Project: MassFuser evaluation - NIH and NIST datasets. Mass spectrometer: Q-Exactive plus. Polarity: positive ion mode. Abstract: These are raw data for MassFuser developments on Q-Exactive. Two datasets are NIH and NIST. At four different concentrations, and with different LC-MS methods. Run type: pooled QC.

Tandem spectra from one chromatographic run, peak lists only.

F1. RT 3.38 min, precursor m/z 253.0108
m/z (Th);INTENSITY
58.961;28
99.987;82
115.964;25
117.998;66
136.008;100
154.020;15
188.969;13
206.979;27
211.985;34
229.996;27

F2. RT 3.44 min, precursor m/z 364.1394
m/z (Th);INTENSITY
90.977;5
176.107;8
204.083;5
204.102;5
206.929;32
222.113;21
224.940;27
250.107;9
318.926;5
364.140;100

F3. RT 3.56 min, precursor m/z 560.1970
m/z (Th);INTENSITY
59.017;3
204.045;3
211.087;6
327.113;13
328.122;6
347.080;3
367.981;3
470.168;6
514.156;20
560.197;100

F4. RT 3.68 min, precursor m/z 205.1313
m/z (Th);INTENSITY
128.951;12
139.982;3
141.978;4
146.961;8
158.977;20
163.940;7
176.972;10
178.120;71
181.993;21
205.131;100

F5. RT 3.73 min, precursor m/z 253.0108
m/z (Th);INTENSITY
58.961;25
90.977;23
99.987;100
117.998;69
136.008;70
154.018;15
188.969;22
206.979;14
211.984;38
229.995;39

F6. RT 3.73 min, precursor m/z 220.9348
m/z (Th);INTENSITY
57.046;2
90.977;100
174.986;18
198.001;13

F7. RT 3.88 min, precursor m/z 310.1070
m/z (Th);INTENSITY
59.050;23
85.927;6
101.060;9
131.049;10
209.096;31
212.878;6
238.087;27
282.077;21
286.922;33
310.107;100

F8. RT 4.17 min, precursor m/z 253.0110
m/z (Th);INTENSITY
58.961;41
99.987;67
116.002;12
117.998;71
136.008;100
154.019;32
188.969;11
206.979;11
211.984;31
229.995;40

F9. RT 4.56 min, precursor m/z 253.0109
m/z (Th);INTENSITY
58.961;37
90.977;27
99.987;75
115.964;29
117.998;88
136.008;100
154.018;27
206.980;13
211.985;33
229.995;35

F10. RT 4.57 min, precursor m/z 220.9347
m/z (Th);INTENSITY
75.952;2
82.969;2
90.977;100
119.835;3
174.985;26
198.001;10

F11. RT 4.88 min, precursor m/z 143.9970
m/z (Th);INTENSITY
56.965;6
70.013;6
79.018;34
84.960;100
88.023;18
102.970;21
120.024;8
120.981;8
121.966;18
122.019;53

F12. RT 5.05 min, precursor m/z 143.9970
m/z (Th);INTENSITY
56.965;6
70.013;6
79.018;31
84.960;100
88.023;17
102.970;21
120.024;6
120.981;8
121.966;17
122.019;48

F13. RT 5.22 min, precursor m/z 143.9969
m/z (Th);INTENSITY
56.965;6
70.013;6
79.018;38
84.960;100
88.023;18
102.970;20
120.024;8
120.981;8
121.966;17
122.019;48

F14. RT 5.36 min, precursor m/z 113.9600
m/z (Th);INTENSITY
55.935;18
71.029;100
72.937;88
80.035;23
90.001;4
90.948;40
91.001;17
96.081;24
108.958;6
113.964;11

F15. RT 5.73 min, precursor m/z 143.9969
m/z (Th);INTENSITY
56.965;6
70.013;6
79.018;40
84.960;100
88.023;20
102.970;19
120.024;6
120.981;8
121.966;17
122.019;47

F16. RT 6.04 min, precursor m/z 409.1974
m/z (Th);INTENSITY
80.948;4
190.122;5
215.261;4
217.110;15
218.118;100
219.121;6
290.139;5
318.135;6
346.129;46
347.130;6

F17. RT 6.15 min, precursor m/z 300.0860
m/z (Th);INTENSITY
89.060;12
172.823;3
282.076;7
300.086;100

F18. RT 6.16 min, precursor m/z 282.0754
m/z (Th);INTENSITY
90.109;3
198.091;64
226.086;17
254.082;6
282.075;100

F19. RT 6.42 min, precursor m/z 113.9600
m/z (Th);INTENSITY
55.935;11
71.029;100
72.937;57
79.054;5
80.035;19
90.001;6
90.948;23
91.001;14
96.081;18
108.958;5

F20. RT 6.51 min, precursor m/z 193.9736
m/z (Th);INTENSITY
58.066;32
58.961;5
99.987;3
107.049;3
135.044;100
170.973;3

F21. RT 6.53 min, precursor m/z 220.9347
m/z (Th);INTENSITY
90.977;100
161.059;3
174.985;25
198.000;11

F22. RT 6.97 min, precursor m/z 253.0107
m/z (Th);INTENSITY
58.961;35
90.977;32
99.987;80
115.964;36
117.997;76
136.008;100
154.019;14
211.985;19
229.995;16
239.745;10

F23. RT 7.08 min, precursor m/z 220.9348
m/z (Th);INTENSITY
90.977;100
161.059;3
174.985;15
198.000;10

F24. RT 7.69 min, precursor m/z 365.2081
m/z (Th);INTENSITY
90.862;7
123.009;8
136.890;6
192.969;7
206.929;52
224.940;43
292.153;100
308.668;7
318.926;10
320.149;43

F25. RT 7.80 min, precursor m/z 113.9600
m/z (Th);INTENSITY
55.935;14
62.024;5
70.066;5
71.029;100
72.937;34
80.035;24
90.001;10
90.948;16
91.001;18
96.081;13

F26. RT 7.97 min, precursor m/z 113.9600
m/z (Th);INTENSITY
55.935;13
71.029;100
72.937;39
80.035;21
90.001;9
90.948;12
91.001;20
96.081;17
99.006;8
113.964;7

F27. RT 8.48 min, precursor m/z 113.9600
m/z (Th);INTENSITY
55.935;11
71.029;100
71.930;5
72.937;31
80.035;21
90.001;14
90.948;13
91.001;22
96.081;16
99.006;8

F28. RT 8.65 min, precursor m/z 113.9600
m/z (Th);INTENSITY
55.935;8
69.070;4
71.029;100
72.937;31
80.035;19
90.001;13
90.948;14
91.001;19
96.081;14
99.006;7

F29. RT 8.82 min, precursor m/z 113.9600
m/z (Th);INTENSITY
55.935;11
71.029;100
71.930;6
72.937;35
80.034;18
90.001;10
90.948;13
91.001;21
96.081;14
99.006;7

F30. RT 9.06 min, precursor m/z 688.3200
m/z (Th);INTENSITY
268.097;100
269.100;9
286.107;40
287.111;3
314.138;43
315.142;4

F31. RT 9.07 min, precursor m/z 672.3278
m/z (Th);INTENSITY
268.097;100
269.100;8
286.107;39
287.110;3
314.138;43
315.141;4

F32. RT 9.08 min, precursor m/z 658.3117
m/z (Th);INTENSITY
268.097;100
269.100;9
286.107;38
287.109;3
314.138;41
315.141;5

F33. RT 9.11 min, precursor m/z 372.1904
m/z (Th);INTENSITY
59.061;100
60.082;4
72.030;1
73.098;2
268.096;47
268.263;53
269.268;16
286.107;22
314.139;7

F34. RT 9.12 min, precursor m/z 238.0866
m/z (Th);INTENSITY
55.935;10
56.965;100
89.060;20
121.017;9
190.049;25
195.060;21
204.065;64
206.065;27
214.923;13
215.071;46

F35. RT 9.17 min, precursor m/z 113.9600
m/z (Th);INTENSITY
55.935;7
71.029;100
72.937;23
80.034;19
90.001;12
90.948;9
91.001;19
96.081;11
99.006;6
100.006;6

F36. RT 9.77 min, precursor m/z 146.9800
m/z (Th);INTENSITY
64.928;17
84.960;15
88.953;7
97.008;3
102.970;4
105.954;11
122.019;7
123.964;100
124.015;60
142.026;7

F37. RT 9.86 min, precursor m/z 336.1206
m/z (Th);INTENSITY
51.745;5
52.310;5
63.440;6
174.401;6
177.643;6
336.121;100

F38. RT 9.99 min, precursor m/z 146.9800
m/z (Th);INTENSITY
64.928;19
84.960;15
88.953;6
105.954;9
118.968;7
122.019;10
123.964;100
124.015;58
142.026;4
146.981;3

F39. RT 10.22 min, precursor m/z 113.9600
m/z (Th);INTENSITY
55.935;10
71.029;100
72.937;21
80.035;22
90.001;12
90.948;10
91.001;20
96.081;10
99.006;8
100.006;5

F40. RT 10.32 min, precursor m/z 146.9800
m/z (Th);INTENSITY
64.928;16
84.960;14
88.953;7
105.954;8
118.968;6
122.019;6
123.964;100
124.015;49
142.025;6
146.980;3

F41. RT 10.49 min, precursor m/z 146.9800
m/z (Th);INTENSITY
64.928;14
84.960;10
88.953;3
105.954;8
118.968;6
122.019;6
123.964;100
124.015;52
142.026;5
146.981;5

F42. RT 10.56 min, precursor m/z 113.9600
m/z (Th);INTENSITY
55.935;7
62.024;6
71.029;100
72.937;15
80.035;21
90.001;14
90.948;7
91.001;22
96.081;7
99.006;9

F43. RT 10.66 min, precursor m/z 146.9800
m/z (Th);INTENSITY
64.928;18
84.960;13
88.953;5
105.954;10
118.968;3
122.020;6
123.965;100
124.015;53
142.025;3
146.981;6

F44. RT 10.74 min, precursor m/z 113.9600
m/z (Th);INTENSITY
55.935;9
71.029;100
72.937;22
80.035;20
90.001;11
90.948;8
91.001;24
96.081;9
99.006;11
100.006;6

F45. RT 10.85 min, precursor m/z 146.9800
m/z (Th);INTENSITY
64.928;17
84.960;8
88.953;6
105.954;10
118.968;6
122.019;5
123.965;100
124.015;46
142.026;3
146.981;5

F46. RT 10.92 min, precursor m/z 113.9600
m/z (Th);INTENSITY
55.935;8
71.029;100
72.937;20
80.035;24
90.001;13
90.948;9
91.001;26
96.081;9
99.006;9
100.006;6

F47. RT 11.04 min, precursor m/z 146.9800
m/z (Th);INTENSITY
64.928;14
84.960;10
88.953;3
105.954;11
118.967;2
122.019;6
123.964;100
124.015;38
142.026;5
146.981;3

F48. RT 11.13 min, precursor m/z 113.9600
m/z (Th);INTENSITY
55.935;5
71.029;100
72.937;18
80.035;17
90.001;16
90.948;7
91.001;25
96.081;7
99.006;10
100.006;9

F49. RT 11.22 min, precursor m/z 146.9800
m/z (Th);INTENSITY
64.928;17
84.960;12
88.953;2
97.008;5
105.954;10
118.968;6
122.019;3
123.965;100
124.015;42
146.981;5

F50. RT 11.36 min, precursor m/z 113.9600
m/z (Th);INTENSITY
62.024;6
71.029;100
72.937;14
80.035;17
90.001;13
90.948;6
91.001;19
96.081;7
99.006;9
100.006;6

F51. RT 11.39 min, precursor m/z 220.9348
m/z (Th);INTENSITY
52.973;3
57.070;16
90.977;100
161.059;4
174.985;17
181.996;4
206.982;4

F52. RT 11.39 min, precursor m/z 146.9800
m/z (Th);INTENSITY
64.928;16
84.960;10
88.953;2
105.954;12
118.968;5
122.019;3
123.964;100
124.015;37
142.025;2
146.981;4

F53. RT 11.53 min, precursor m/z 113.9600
m/z (Th);INTENSITY
55.935;6
71.029;100
72.937;18
80.035;19
90.001;15
90.948;8
91.001;19
96.081;7
99.006;12
100.006;7

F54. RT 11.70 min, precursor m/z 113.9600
m/z (Th);INTENSITY
55.935;7
71.029;100
71.930;7
72.937;20
80.035;20
90.001;18
90.948;9
91.001;26
99.006;9
100.006;8

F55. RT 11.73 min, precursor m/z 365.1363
m/z (Th);INTENSITY
50.022;4
81.022;6
163.144;6
188.920;7
206.929;34
224.940;31
318.927;6
365.137;100

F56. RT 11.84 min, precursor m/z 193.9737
m/z (Th);INTENSITY
58.066;33
58.961;3
107.049;3
117.998;2
135.044;100

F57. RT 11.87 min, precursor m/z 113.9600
m/z (Th);INTENSITY
55.935;6
71.029;100
71.930;6
72.937;25
80.035;20
90.001;17
90.948;9
91.001;26
99.006;10
100.006;9

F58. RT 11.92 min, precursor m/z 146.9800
m/z (Th);INTENSITY
64.928;15
83.013;2
84.960;7
88.953;2
105.954;8
118.968;4
122.019;2
123.964;100
124.015;24
146.980;5

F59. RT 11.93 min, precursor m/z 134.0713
m/z (Th);INTENSITY
71.030;8
84.960;8
90.001;65
91.001;22
92.950;8
99.006;20
100.006;9
107.086;10
119.958;9
134.071;100

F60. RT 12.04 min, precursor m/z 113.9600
m/z (Th);INTENSITY
55.935;8
71.029;100
71.930;7
72.937;22
80.035;20
90.001;24
90.948;12
91.001;23
99.006;11
100.006;9
